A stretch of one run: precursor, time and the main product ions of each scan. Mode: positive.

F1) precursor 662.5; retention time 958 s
mz = np.array([296.2,314.2,461.3,501.3,583.3,625.4,626.4,627.4,628.4,643.4,644.3,644.6,645.3,646.3])
intensity = np.array([0.08,0.20,0.19,0.14,0.05,0.07,0.70,0.26,0.08,0.18,1.00,0.05,0.33,0.05])

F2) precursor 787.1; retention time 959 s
mz = np.array([467.2,470.1,504.0,504.4,508.5,522.1,666.4,672.5,690.4,700.5,717.9,728.5,771.5,776.9])
intensity = np.array([0.30,0.59,1.00,0.34,0.58,0.56,0.49,0.51,0.36,0.57,0.39,0.40,0.74,0.76])

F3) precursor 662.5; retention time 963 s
mz = np.array([296.3,314.2,315.3,318.2,461.3,501.3,519.3,625.4,626.4,627.3,628.3,643.4,644.4,645.4])
intensity = np.array([0.07,0.20,0.06,0.05,0.17,0.13,0.06,0.08,0.70,0.27,0.05,0.16,1.00,0.34])

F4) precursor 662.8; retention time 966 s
mz = np.array([296.2,314.2,318.2,443.2,461.3,501.3,625.4,626.4,627.4,628.4,643.4,644.4,645.3,646.4])
intensity = np.array([0.07,0.18,0.06,0.05,0.16,0.08,0.06,0.56,0.25,0.06,0.14,1.00,0.29,0.07])

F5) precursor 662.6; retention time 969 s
mz = np.array([314.2,318.3,461.3,501.3,583.4,625.4,626.4,627.4,628.4,643.4,644.4,644.7,645.4,646.4])
intensity = np.array([0.21,0.05,0.15,0.11,0.04,0.07,0.64,0.29,0.05,0.13,1.00,0.07,0.27,0.06])

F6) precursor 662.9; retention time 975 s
mz = np.array([296.2,314.3,461.2,501.3,519.3,625.4,626.4,627.3,628.4,643.5,644.4,644.7,645.4,646.3])
intensity = np.array([0.05,0.18,0.10,0.09,0.06,0.08,0.54,0.27,0.05,0.11,1.00,0.06,0.30,0.04])

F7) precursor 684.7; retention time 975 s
mz = np.array([413.3,485.3,486.3,569.3,611.3,641.4,641.7,642.3,642.6,643.3])
intensity = np.array([0.02,0.11,0.02,0.04,0.03,1.00,0.10,0.35,0.04,0.06])

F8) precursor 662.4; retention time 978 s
mz = np.array([296.2,314.2,349.3,443.3,461.3,501.3,625.3,626.4,627.4,643.4,644.4,644.7,645.3,646.3])
intensity = np.array([0.08,0.18,0.06,0.06,0.18,0.13,0.05,0.59,0.23,0.09,1.00,0.05,0.27,0.06])

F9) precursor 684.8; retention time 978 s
mz = np.array([413.3,485.3,486.3,569.3,611.4,641.4,641.7,642.3,642.6,643.4])
intensity = np.array([0.03,0.08,0.02,0.05,0.04,1.00,0.14,0.42,0.03,0.08])

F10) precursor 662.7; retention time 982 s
mz = np.array([296.2,314.3,443.2,461.3,501.3,519.3,601.4,625.4,626.3,627.3,643.4,644.4,644.6,645.3])
intensity = np.array([0.06,0.23,0.07,0.16,0.12,0.07,0.05,0.06,0.64,0.28,0.12,1.00,0.12,0.33])

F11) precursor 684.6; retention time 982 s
mz = np.array([413.2,485.3,486.3,569.3,611.3,612.3,641.4,641.7,642.3,642.6,643.3])
intensity = np.array([0.03,0.11,0.03,0.05,0.04,0.02,1.00,0.12,0.38,0.03,0.09])

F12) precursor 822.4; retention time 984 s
mz = np.array([423.4,424.4,437.4,438.4,657.4,798.1,798.6,804.7,805.1,811.1,811.6,813.1,813.6,814.1])
intensity = np.array([0.34,0.23,0.28,0.14,0.14,0.39,0.14,0.28,0.21,0.53,0.40,0.80,1.00,0.30])

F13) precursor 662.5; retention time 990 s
mz = np.array([296.3,314.2,443.3,461.3,501.3,519.3,625.4,626.4,627.4,628.4,643.4,644.4,644.7,645.3])
intensity = np.array([0.05,0.20,0.08,0.13,0.08,0.07,0.06,0.68,0.28,0.06,0.18,1.00,0.09,0.34])

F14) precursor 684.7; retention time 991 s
mz = np.array([413.3,485.3,486.3,569.3,611.3,641.4,641.7,642.3,642.5,643.3])
intensity = np.array([0.02,0.10,0.03,0.04,0.04,1.00,0.15,0.37,0.03,0.07])

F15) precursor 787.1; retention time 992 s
mz = np.array([333.3,433.3,504.4,522.1,600.4,650.8,682.6,686.5,700.5,726.4,733.3,736.3,767.4,769.5])
intensity = np.array([0.59,0.34,0.53,0.65,0.32,0.34,0.60,0.39,0.63,0.43,0.59,0.33,0.45,1.00])

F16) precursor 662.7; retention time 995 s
mz = np.array([296.2,314.2,461.2,501.3,519.3,583.4,601.3,625.4,626.4,627.4,628.4,643.4,644.4,645.3])
intensity = np.array([0.06,0.24,0.14,0.13,0.08,0.04,0.05,0.08,0.67,0.24,0.06,0.17,1.00,0.30])

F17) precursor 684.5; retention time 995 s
mz = np.array([413.2,485.3,486.3,569.3,611.4,612.3,641.4,641.7,642.3,642.6,643.3])
intensity = np.array([0.03,0.10,0.03,0.04,0.04,0.03,1.00,0.13,0.37,0.04,0.08])

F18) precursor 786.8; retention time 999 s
mz = np.array([423.3,442.0,504.4,515.3,518.4,580.5,622.8,645.4,711.7,724.9,749.6,767.4,768.4,770.4])
intensity = np.array([0.61,1.00,0.96,0.92,0.79,0.79,0.67,1.00,0.61,0.66,0.68,0.83,0.79,0.77])

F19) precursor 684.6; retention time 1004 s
mz = np.array([413.2,485.3,486.3,569.3,611.3,612.3,641.4,641.6,642.3,643.3])
intensity = np.array([0.02,0.08,0.03,0.06,0.05,0.02,1.00,0.11,0.38,0.07])

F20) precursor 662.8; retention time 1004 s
mz = np.array([296.2,314.3,315.3,443.3,461.3,501.3,625.4,626.3,627.3,628.3,643.4,644.3,644.6,645.3])
intensity = np.array([0.06,0.24,0.06,0.05,0.14,0.11,0.06,0.64,0.26,0.05,0.13,1.00,0.06,0.35])

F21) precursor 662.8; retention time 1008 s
mz = np.array([296.2,314.2,461.3,501.3,519.3,601.3,625.3,626.4,627.4,628.4,643.5,644.4,645.3,646.4])
intensity = np.array([0.05,0.22,0.15,0.09,0.04,0.05,0.06,0.61,0.32,0.09,0.15,1.00,0.30,0.05])

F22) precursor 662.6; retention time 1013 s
mz = np.array([296.2,314.2,443.3,461.3,501.3,625.4,626.4,627.4,628.4,643.4,644.4,644.6,645.3,646.3])
intensity = np.array([0.07,0.22,0.07,0.16,0.10,0.11,0.71,0.30,0.07,0.10,1.00,0.09,0.27,0.05])

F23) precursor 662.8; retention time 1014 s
mz = np.array([296.3,314.3,461.3,501.3,519.3,625.4,626.4,627.4,628.4,643.4,644.4,644.7,645.3,646.3])
intensity = np.array([0.07,0.21,0.13,0.10,0.05,0.06,0.48,0.23,0.05,0.12,1.00,0.06,0.30,0.05])

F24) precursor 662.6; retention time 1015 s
mz = np.array([296.3,314.2,461.3,501.3,519.3,583.4,625.4,626.4,627.4,643.4,644.4,644.6,645.3,646.3])
intensity = np.array([0.06,0.22,0.20,0.13,0.06,0.06,0.06,0.70,0.26,0.14,1.00,0.07,0.34,0.06])

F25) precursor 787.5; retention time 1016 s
mz = np.array([263.0,476.1,505.4,600.6,601.5,630.1,670.5,701.9,702.5,721.3,725.8,759.1,778.9,785.6])
intensity = np.array([0.43,0.39,0.58,0.58,0.57,0.71,0.50,0.46,0.39,0.52,1.00,0.39,0.49,0.61])

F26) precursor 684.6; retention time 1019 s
mz = np.array([485.3,569.3,611.3,623.3,641.4,641.6,642.3,642.5,643.3])
intensity = np.array([0.10,0.04,0.05,0.02,1.00,0.12,0.36,0.03,0.08])

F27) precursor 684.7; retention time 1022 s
mz = np.array([485.3,569.3,611.3,641.4,641.6,642.3,643.3])
intensity = np.array([0.11,0.04,0.04,1.00,0.11,0.39,0.07])

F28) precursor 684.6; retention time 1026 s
mz = np.array([485.3,486.3,569.3,611.3,641.4,641.7,642.3,642.6,643.3])
intensity = np.array([0.10,0.03,0.04,0.05,1.00,0.17,0.38,0.03,0.07])

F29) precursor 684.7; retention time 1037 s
mz = np.array([413.3,485.3,486.3,569.3,570.4,611.3,641.4,641.7,642.3,642.6,643.3])
intensity = np.array([0.03,0.09,0.03,0.04,0.02,0.05,1.00,0.15,0.38,0.03,0.08])

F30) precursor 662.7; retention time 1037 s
mz = np.array([296.3,314.2,318.2,461.3,501.4,519.4,625.4,626.4,627.3,628.4,643.4,644.4,645.3,646.4])
intensity = np.array([0.06,0.17,0.04,0.15,0.07,0.04,0.08,0.57,0.23,0.05,0.14,1.00,0.27,0.04])

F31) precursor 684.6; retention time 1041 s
mz = np.array([413.2,485.3,486.3,569.3,611.3,641.4,641.7,642.3,642.5,643.3])
intensity = np.array([0.03,0.10,0.03,0.03,0.05,1.00,0.13,0.35,0.02,0.09])

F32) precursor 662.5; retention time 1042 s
mz = np.array([296.3,314.2,461.3,462.3,501.3,519.3,625.4,626.4,626.5,627.4,643.4,644.4,645.3,646.4])
intensity = np.array([0.05,0.20,0.14,0.06,0.10,0.05,0.05,0.60,0.05,0.19,0.11,1.00,0.30,0.05])

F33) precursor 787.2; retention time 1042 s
mz = np.array([360.1,418.9,504.4,545.6,599.4,600.5,601.5,602.6,672.6,704.3,717.4,757.1,769.0,785.5])
intensity = np.array([0.47,0.66,0.41,0.53,0.38,1.00,0.43,0.45,0.39,0.50,0.51,0.48,0.80,0.58])

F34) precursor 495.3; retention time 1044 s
mz = np.array([205.3,273.3,285.3,314.3,457.4,458.3,459.4,475.5,476.4,477.4,477.7,478.3,478.5,479.3])
intensity = np.array([0.03,0.09,0.05,0.03,0.06,0.03,0.04,0.14,0.04,1.00,0.16,0.34,0.05,0.06])

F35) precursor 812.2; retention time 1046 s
mz = np.array([423.3,424.4,550.6,626.6,627.6,628.6,684.4,750.7,751.7,752.6,790.0,792.1,801.1,803.0])
intensity = np.array([0.34,0.19,0.24,0.30,0.98,0.19,0.29,0.27,0.81,0.16,0.40,0.18,1.00,0.24])

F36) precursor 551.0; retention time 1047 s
mz = np.array([221.1,307.6,423.4,424.2,425.2,431.1,453.4,530.6,534.3,536.1,540.8,544.0,545.1,545.6])
intensity = np.array([0.30,0.51,0.57,0.29,0.87,0.24,0.38,0.27,0.37,0.25,0.34,0.24,1.00,0.78])

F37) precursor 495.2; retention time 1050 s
mz = np.array([273.3,285.3,457.4,458.3,459.4,475.4,476.4,477.4,477.7,478.3,478.5,479.3])
intensity = np.array([0.08,0.04,0.08,0.03,0.03,0.14,0.04,1.00,0.12,0.36,0.04,0.04])

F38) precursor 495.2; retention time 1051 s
mz = np.array([205.3,273.3,285.2,329.3,457.3,458.3,459.3,475.4,476.4,477.4,477.6,478.3,478.6,479.3])
intensity = np.array([0.02,0.08,0.04,0.02,0.07,0.03,0.03,0.12,0.03,1.00,0.07,0.34,0.04,0.07])

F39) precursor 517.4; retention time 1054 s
mz = np.array([228.2,314.3,426.1,443.2,443.4,444.3,444.5,445.3,497.3,498.3,499.3,500.3,501.3,502.2])
intensity = np.array([0.11,0.06,0.04,1.00,0.05,0.39,0.04,0.14,0.14,0.06,0.37,0.12,0.21,0.04])

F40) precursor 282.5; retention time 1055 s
mz = np.array([135.6,137.4,149.4,163.5,177.3,191.5,198.4,247.4,247.8,248.3,263.4,265.3,265.6,266.4])
intensity = np.array([0.07,0.04,0.07,0.06,0.08,0.08,0.05,1.00,0.04,0.13,0.04,0.90,0.06,0.07])

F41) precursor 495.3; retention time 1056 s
mz = np.array([205.3,273.3,285.3,457.3,459.4,475.4,476.4,477.4,477.7,478.3,478.6,479.3])
intensity = np.array([0.02,0.07,0.05,0.05,0.04,0.09,0.03,1.00,0.12,0.33,0.04,0.07])

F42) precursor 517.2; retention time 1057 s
mz = np.array([228.2,314.2,425.3,443.3,444.2,445.2,497.3,498.2,499.3,500.3,501.3])
intensity = np.array([0.05,0.06,0.04,1.00,0.24,0.03,0.13,0.03,0.28,0.08,0.14])

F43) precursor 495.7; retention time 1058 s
mz = np.array([273.2,285.2,458.3,459.4,476.5,477.4,477.7,478.3,478.6,479.3])
intensity = np.array([0.09,0.04,0.02,0.03,0.03,1.00,0.13,0.28,0.04,0.06])

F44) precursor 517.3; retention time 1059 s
mz = np.array([228.2,314.2,315.2,425.2,443.3,444.3,445.2,497.3,498.3,499.3,500.3,501.3])
intensity = np.array([0.07,0.05,0.02,0.03,1.00,0.25,0.03,0.15,0.06,0.31,0.08,0.10])

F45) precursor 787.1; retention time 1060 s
mz = np.array([420.8,504.5,518.4,523.4,599.5,600.5,603.6,615.7,660.3,690.9,719.5,720.4,767.4,769.2])
intensity = np.array([0.31,0.45,0.48,0.35,1.00,0.65,0.31,0.43,0.36,0.31,0.43,0.40,0.52,0.34])

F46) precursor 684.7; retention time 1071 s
mz = np.array([413.3,485.3,486.3,569.4,611.4,641.4,641.7,642.3,642.5,643.3])
intensity = np.array([0.03,0.10,0.03,0.04,0.04,1.00,0.11,0.38,0.04,0.07])

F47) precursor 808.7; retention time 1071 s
mz = np.array([308.3,423.4,424.3,625.6,625.8,626.6,686.5,749.6,750.5,790.6,791.1,799.1,799.6,800.1])
intensity = np.array([0.06,0.38,0.12,0.65,0.12,0.35,0.06,0.41,0.05,0.09,0.06,0.98,1.00,0.39])

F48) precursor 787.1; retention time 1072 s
mz = np.array([504.5,517.3,522.3,599.3,600.4,601.5,635.6,656.4,669.3,688.8,719.4,729.5,751.3,769.6])
intensity = np.array([0.24,0.54,1.00,0.39,0.49,0.25,0.25,0.23,0.30,0.32,0.35,0.36,0.24,0.25])

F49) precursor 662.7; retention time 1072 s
mz = np.array([296.3,314.2,318.2,443.2,461.3,462.3,501.3,626.4,627.3,628.3,643.4,644.4,644.7,645.4])
intensity = np.array([0.07,0.18,0.05,0.07,0.16,0.05,0.09,0.67,0.27,0.08,0.17,1.00,0.08,0.30])

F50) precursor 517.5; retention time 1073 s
mz = np.array([228.2,229.1,314.2,425.2,426.3,443.2,444.2,444.5,445.2,497.3,498.3,499.3,500.3,501.3])
intensity = np.array([0.14,0.05,0.07,0.05,0.05,1.00,0.53,0.05,0.12,0.21,0.11,0.77,0.20,0.20])

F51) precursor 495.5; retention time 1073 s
mz = np.array([205.3,273.3,285.3,329.3,353.3,457.3,459.4,475.5,476.5,477.4,477.7,478.3,478.5,479.3])
intensity = np.array([0.02,0.09,0.05,0.02,0.02,0.02,0.03,0.03,0.03,1.00,0.13,0.37,0.03,0.08])

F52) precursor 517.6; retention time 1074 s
mz = np.array([228.2,229.2,314.2,425.2,426.3,427.2,443.3,444.2,445.2,497.3,498.3,499.3,500.3,501.3])
intensity = np.array([0.17,0.07,0.04,0.04,0.03,0.03,1.00,0.51,0.06,0.16,0.09,0.62,0.22,0.17])

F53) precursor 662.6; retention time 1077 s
mz = np.array([296.2,314.2,443.3,461.3,501.3,625.4,626.4,626.7,627.4,643.4,644.4,644.7,645.4,646.3])
intensity = np.array([0.05,0.19,0.07,0.10,0.09,0.05,0.58,0.05,0.23,0.12,1.00,0.05,0.32,0.05])

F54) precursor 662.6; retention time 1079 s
mz = np.array([296.2,314.2,318.2,443.4,461.3,501.3,519.3,625.4,626.4,627.4,628.4,643.4,644.4,645.3])
intensity = np.array([0.09,0.23,0.04,0.05,0.14,0.12,0.05,0.05,0.63,0.28,0.05,0.11,1.00,0.26])

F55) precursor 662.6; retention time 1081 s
mz = np.array([296.2,314.2,461.3,501.3,601.4,625.4,626.4,627.4,628.4,643.4,644.4,644.7,645.4,646.4])
intensity = np.array([0.06,0.18,0.14,0.10,0.05,0.07,0.64,0.26,0.07,0.13,1.00,0.07,0.34,0.04])

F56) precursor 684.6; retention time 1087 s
mz = np.array([413.2,485.3,486.3,569.3,611.3,641.4,641.7,642.3,642.5,643.3])
intensity = np.array([0.03,0.10,0.02,0.04,0.05,1.00,0.11,0.35,0.02,0.09])

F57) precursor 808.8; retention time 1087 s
mz = np.array([379.4,423.4,424.4,625.6,626.6,627.6,749.6,750.6,790.1,790.6,791.0,799.1,799.6,800.1])
intensity = np.array([0.04,0.20,0.08,0.74,0.35,0.07,0.41,0.18,0.05,0.07,0.04,1.00,0.53,0.30])

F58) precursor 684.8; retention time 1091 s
mz = np.array([485.3,486.3,569.4,611.3,641.4,641.7,642.3,642.6,643.3])
intensity = np.array([0.07,0.03,0.03,0.05,1.00,0.10,0.33,0.04,0.06])

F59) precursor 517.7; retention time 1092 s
mz = np.array([228.2,229.1,314.2,425.4,443.3,443.6,444.3,444.6,445.3,497.3,498.4,499.3,500.3,501.4])
intensity = np.array([0.29,0.09,0.13,0.05,0.93,0.05,0.54,0.05,0.13,0.10,0.09,1.00,0.32,0.19])

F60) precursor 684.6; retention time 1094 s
mz = np.array([485.3,486.3,569.3,611.3,641.4,641.7,642.3,642.6,643.4])
intensity = np.array([0.10,0.02,0.04,0.05,1.00,0.14,0.39,0.05,0.08])

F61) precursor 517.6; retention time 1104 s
mz = np.array([228.2,229.2,314.3,425.3,427.2,443.3,443.5,444.2,445.2,497.3,498.3,499.4,500.4,501.3])
intensity = np.array([0.19,0.06,0.09,0.07,0.04,1.00,0.04,0.46,0.11,0.18,0.09,0.66,0.19,0.12])

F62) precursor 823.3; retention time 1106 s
mz = np.array([423.3,437.4,765.6,799.1,799.6,804.1,804.7,805.1,805.6,806.1,813.1,813.7,814.0,814.6])
intensity = np.array([0.13,0.16,0.18,0.21,0.18,0.14,0.17,0.48,0.21,0.18,0.95,1.00,0.39,0.34])

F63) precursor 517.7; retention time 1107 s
mz = np.array([228.2,229.2,324.3,426.2,443.2,444.2,444.6,445.3,498.3,499.3,499.6,500.3,501.3,502.4])
intensity = np.array([0.30,0.10,0.03,0.04,0.42,0.69,0.05,0.11,0.12,1.00,0.04,0.47,0.17,0.04])

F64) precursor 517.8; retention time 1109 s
mz = np.array([228.2,229.3,311.4,352.2,426.3,443.2,444.3,444.5,445.3,498.3,499.3,499.5,500.3,501.2])
intensity = np.array([0.30,0.04,0.04,0.05,0.05,0.34,0.52,0.06,0.15,0.17,1.00,0.15,0.41,0.25])

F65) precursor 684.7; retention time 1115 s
mz = np.array([413.2,485.3,486.3,569.3,611.3,641.4,641.7,642.3,642.5,643.3])
intensity = np.array([0.03,0.08,0.03,0.05,0.05,1.00,0.13,0.38,0.02,0.09])

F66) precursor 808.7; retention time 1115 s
mz = np.array([423.3,625.6,626.6,627.6,749.6,750.6,751.6,785.5,790.1,790.6,799.1,799.6,800.1,800.6])
intensity = np.array([0.23,1.00,0.40,0.10,0.41,0.13,0.04,0.05,0.09,0.09,0.70,0.51,0.27,0.05])

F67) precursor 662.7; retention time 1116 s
mz = np.array([296.2,314.2,318.3,443.3,461.3,501.3,625.4,626.4,627.3,628.3,643.4,644.4,645.4,646.4])
intensity = np.array([0.07,0.22,0.05,0.05,0.16,0.11,0.07,0.61,0.19,0.08,0.11,1.00,0.35,0.05])

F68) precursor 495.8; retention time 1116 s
mz = np.array([205.3,273.3,285.2,459.3,476.4,477.4,477.7,478.3,478.6,479.4])
intensity = np.array([0.02,0.07,0.04,0.03,0.03,1.00,0.13,0.37,0.03,0.07])

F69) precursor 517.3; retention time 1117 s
mz = np.array([228.2,314.2,425.3,443.2,443.5,444.2,445.3,451.3,497.3,498.3,499.4,500.3,501.3])
intensity = np.array([0.12,0.07,0.02,1.00,0.06,0.27,0.09,0.02,0.16,0.03,0.32,0.12,0.07])

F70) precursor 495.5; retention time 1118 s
mz = np.array([273.3,285.2,353.2,459.4,476.5,477.4,477.7,478.3,478.6,479.4])
intensity = np.array([0.07,0.04,0.02,0.02,0.02,1.00,0.11,0.37,0.05,0.09])

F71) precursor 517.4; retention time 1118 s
mz = np.array([228.3,229.2,314.3,425.2,443.2,444.2,445.3,497.3,498.3,499.3,500.3,501.4])
intensity = np.array([0.08,0.02,0.06,0.08,1.00,0.28,0.05,0.15,0.04,0.33,0.16,0.04])

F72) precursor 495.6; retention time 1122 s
mz = np.array([205.3,273.3,285.2,459.4,476.4,477.4,477.7,478.3,478.6,479.3])
intensity = np.array([0.02,0.08,0.05,0.04,0.04,1.00,0.14,0.36,0.04,0.11])

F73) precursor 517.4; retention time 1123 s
mz = np.array([199.1,228.2,229.2,314.2,425.0,426.2,443.2,444.3,445.3,497.4,498.3,499.4,500.3,501.3])
intensity = np.array([0.04,0.13,0.04,0.07,0.04,0.05,1.00,0.64,0.10,0.17,0.19,0.57,0.20,0.14])

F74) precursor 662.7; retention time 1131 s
mz = np.array([296.2,314.3,461.3,501.3,519.4,625.4,626.4,627.4,628.4,643.4,644.4,644.6,645.3,646.3])
intensity = np.array([0.07,0.24,0.17,0.07,0.06,0.07,0.60,0.28,0.06,0.12,1.00,0.07,0.27,0.06])

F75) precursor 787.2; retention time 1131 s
mz = np.array([504.4,505.3,522.5,523.6,616.0,625.4,717.3,719.5,739.4,741.5,745.8,749.3,752.5,757.2])
intensity = np.array([1.00,0.40,0.38,0.49,0.54,0.35,0.38,0.38,0.38,0.41,0.48,0.78,0.37,0.39])

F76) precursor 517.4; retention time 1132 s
mz = np.array([228.2,296.2,314.3,315.2,425.3,426.4,443.3,444.2,445.2,497.3,498.3,499.3,500.4,501.3])
intensity = np.array([0.05,0.02,0.07,0.03,0.09,0.03,1.00,0.30,0.05,0.20,0.08,0.25,0.06,0.05])

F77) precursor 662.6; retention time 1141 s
mz = np.array([296.2,314.2,461.3,501.3,519.3,601.4,625.4,626.3,627.3,643.4,644.4,644.7,645.3,646.4])
intensity = np.array([0.06,0.21,0.16,0.08,0.06,0.05,0.07,0.56,0.24,0.11,1.00,0.05,0.29,0.07])

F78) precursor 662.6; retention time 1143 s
mz = np.array([296.2,314.2,443.2,461.3,501.3,583.4,625.4,626.4,627.4,628.4,643.4,644.4,644.6,645.3])
intensity = np.array([0.05,0.19,0.05,0.11,0.11,0.05,0.07,0.61,0.24,0.08,0.10,1.00,0.07,0.27])

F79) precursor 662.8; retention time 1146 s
mz = np.array([296.2,314.2,461.2,501.3,519.3,625.4,626.4,627.4,628.4,643.4,644.4,644.7,645.3,646.3])
intensity = np.array([0.07,0.21,0.12,0.11,0.06,0.08,0.70,0.20,0.08,0.14,1.00,0.08,0.33,0.05])

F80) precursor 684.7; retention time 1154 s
mz = np.array([413.3,485.3,486.3,569.3,611.4,641.4,641.7,642.3,642.6,643.3])
intensity = np.array([0.02,0.10,0.04,0.03,0.04,1.00,0.11,0.40,0.04,0.10])

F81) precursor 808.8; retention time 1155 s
mz = np.array([423.4,625.6,625.8,626.6,627.6,749.6,749.9,750.6,751.6,790.0,790.6,799.1,799.6,800.1])
intensity = np.array([0.18,1.00,0.08,0.43,0.10,0.51,0.06,0.21,0.05,0.06,0.05,0.62,0.51,0.24])

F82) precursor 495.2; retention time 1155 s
mz = np.array([273.2,274.2,285.3,314.2,457.3,458.4,459.4,475.4,476.4,477.4,477.7,478.3,478.6,479.4])
intensity = np.array([0.06,0.02,0.05,0.05,0.15,0.06,0.05,0.30,0.10,1.00,0.10,0.36,0.03,0.07])

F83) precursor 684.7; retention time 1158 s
mz = np.array([413.3,485.3,486.2,569.4,611.4,641.4,641.7,642.3,642.5,643.3])
intensity = np.array([0.03,0.11,0.02,0.03,0.05,1.00,0.18,0.38,0.05,0.08])

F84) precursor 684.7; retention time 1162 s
mz = np.array([413.2,485.3,569.4,611.3,641.4,641.7,642.3,642.6,643.3])
intensity = np.array([0.03,0.09,0.04,0.05,1.00,0.12,0.40,0.05,0.09])

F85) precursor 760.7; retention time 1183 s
mz = np.array([480.4,482.5,499.4,573.6,604.3,684.4,690.6,696.4,733.6,741.4,742.4,751.0,758.5,759.1])
intensity = np.array([1.00,0.19,0.21,0.61,0.19,0.64,0.23,0.19,0.27,0.46,0.19,0.27,0.20,0.34])

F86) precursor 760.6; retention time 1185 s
mz = np.array([480.4,481.5,505.2,573.5,641.2,684.3,692.8,705.4,737.7,741.4,742.5,743.2,749.6,758.6])
intensity = np.array([1.00,0.20,0.17,0.43,0.24,0.17,0.38,0.15,0.18,0.20,0.21,0.18,0.24,0.21])

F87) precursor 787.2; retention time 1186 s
mz = np.array([477.3,504.3,517.4,529.6,582.4,600.6,601.5,639.6,667.4,687.4,748.6,749.3,750.3,755.5])
intensity = np.array([0.44,0.34,0.34,0.55,0.53,0.43,0.75,0.46,0.32,0.29,0.42,1.00,0.43,0.37])

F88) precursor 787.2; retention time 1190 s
mz = np.array([504.4,505.0,506.4,523.5,617.8,646.4,684.4,720.6,748.3,751.2,756.4,769.3,771.6,784.6])
intensity = np.array([0.59,0.26,1.00,0.40,0.26,0.32,0.35,0.49,0.36,0.39,0.45,0.45,0.31,0.31])

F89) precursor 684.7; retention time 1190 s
mz = np.array([413.2,485.2,486.3,569.3,611.3,641.4,641.7,642.3,643.3])
intensity = np.array([0.04,0.07,0.02,0.04,0.03,1.00,0.16,0.35,0.08])

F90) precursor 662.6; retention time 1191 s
mz = np.array([296.2,314.2,318.2,443.3,461.3,501.3,519.3,625.4,626.3,626.6,627.3,643.4,644.4,645.4])
intensity = np.array([0.05,0.16,0.05,0.05,0.11,0.09,0.04,0.07,0.53,0.04,0.22,0.14,1.00,0.31])

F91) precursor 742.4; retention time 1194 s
mz = np.array([591.3,603.5,643.4,683.4,684.4,684.7,685.3,686.3,725.3,726.3])
intensity = np.array([0.03,0.03,0.03,0.10,1.00,0.05,0.22,0.08,0.05,0.03])

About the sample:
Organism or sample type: Actinobacteria
MS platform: amaZon ETD
Preparation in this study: 1 L cultures in IPS-2 medium extracted with EtOAc or BuOH; 100 ug analysed by LC-MS/MS on amaZon ETD ion trap.
Strain: CNQ027
Method: amaZon ETD ion trap
Medium: IPS-2
Extract: ethyl acetate
Data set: actinomycete CNQ796, CNQ027, CNP993, CNP994, CNT335, CNX449, CNX657 extracts
Tags: actinobacteria
